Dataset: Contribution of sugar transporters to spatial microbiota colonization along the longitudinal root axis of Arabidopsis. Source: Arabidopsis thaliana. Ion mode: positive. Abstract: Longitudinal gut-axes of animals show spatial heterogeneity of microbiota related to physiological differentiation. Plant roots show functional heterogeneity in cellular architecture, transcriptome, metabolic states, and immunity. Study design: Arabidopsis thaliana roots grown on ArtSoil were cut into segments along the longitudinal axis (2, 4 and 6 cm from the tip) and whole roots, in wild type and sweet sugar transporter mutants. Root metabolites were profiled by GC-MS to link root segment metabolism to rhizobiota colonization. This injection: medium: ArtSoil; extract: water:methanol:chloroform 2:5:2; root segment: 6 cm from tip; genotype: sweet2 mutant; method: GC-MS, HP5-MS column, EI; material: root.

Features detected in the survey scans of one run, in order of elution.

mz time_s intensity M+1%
415.0 1329 2.7e3 44
145.0 1329 1.4e3 -
369.1 1329 3.2e3 -
183.1 1329 1.3e3 -
126.0 1330 2.6e3 -
361.1 1331 2.8e3 39
315.0 1331 2.6e3 -
169.1 1331 2.3e3 -
328.0 1333 2.0e3 -
378.1 1339 1.3e3 -
378.1 1346 1.5e3 -
67.0 1356 1.7e3 -
82.0 1357 1.3e3 -
105.0 1360 2.7e3 -
134.0 1361 3.8e3 -
190.0 1361 1.5e3 -
156.9 1361 1.3e3 -
82.0 1361 1.4e3 -
361.2 1365 6.0e3 -
264.0 1365 2.9e3 -
169.0 1365 2.7e3 -
155.0 1365 1.7e3 -
363.1 1365 1.4e3 -
362.1 1365 2.4e3 -
271.0 1365 2.2e3 30
243.0 1365 2.0e3 -
232.0 1365 1.4e3 -
158.0 1370 1.4e3 -
429.1 1373 8.1e3 43
503.1 1373 3.0e3 46
431.1 1373 3.0e3 34
415.0 1373 2.3e3 41
296.0 1373 1.7e3 -
295.1 1373 4.2e3 -
369.1 1373 2.4e3 -
82.0 1373 1.5e3 -
400.9 1373 1.4e3 -
315.0 1374 1.6e3 -
297.1 1383 9.6e3 27
206.0 1386 1.3e3 -
482.4 1388 1.7e3 44
297.1 1392 5.1e3 33
232.0 1393 3.7e3 26
175.1 1399 2.0e3 -
81.0 1399 4.1e3 -
67.0 1399 2.0e3 -
473.4 1399 1.6e3 43
108.0 1399 1.3e3 -
95.1 1399 5.1e3 -
145.1 1399 4.5e3 -
109.1 1399 3.6e3 -
93.0 1399 3.0e3 -
130.0 1399 2.8e3 -
160.1 1399 2.7e3 -
123.0 1399 2.3e3 -
343.3 1399 1.1e4 31
107.0 1399 3.9e3 -
159.1 1399 3.9e3 -
161.0 1399 3.3e3 -
261.2 1399 2.4e3 -
203.1 1399 2.3e3 -
120.0 1399 2.3e3 -
213.1 1399 2.3e3 -
173.1 1399 2.2e3 -
157.0 1399 2.0e3 -
155.0 1399 1.9e3 -
382.4 1400 9.8e3 30
367.3 1400 5.2e3 27
121.0 1400 4.4e3 -
472.4 1400 4.4e3 -
342.1 1400 3.5e3 -
143.0 1400 2.8e3 -
111.1 1400 2.2e3 -
215.1 1400 1.6e3 -
171.0 1400 1.5e3 -
457.3 1400 1.4e3 48
247.1 1400 1.3e3 -
169.0 1400 2.0e3 -
233.1 1400 1.6e3 -
229.1 1400 1.3e3 -
258.1 1400 4.3e3 -
232.1 1400 3.8e3 -
271.0 1400 1.3e3 -
257.1 1400 4.7e3 -
361.1 1400 2.1e3 -
259.1 1400 2.1e3 -
243.0 1400 2.1e3 -
206.0 1400 1.3e3 -
256.0 1400 1.3e3 -
156.0 1404 2.3e3 -
203.0 1408 1.7e3 -
240.1 1411 1.4e3 -
271.1 1411 2.2e3 30
119.0 1411 7.6e3 -
81.1 1411 7.4e3 -
95.1 1411 5.1e3 -
107.0 1411 5.0e3 -
109.0 1411 4.5e3 -
161.1 1411 3.7e3 -
120.0 1411 2.5e3 -
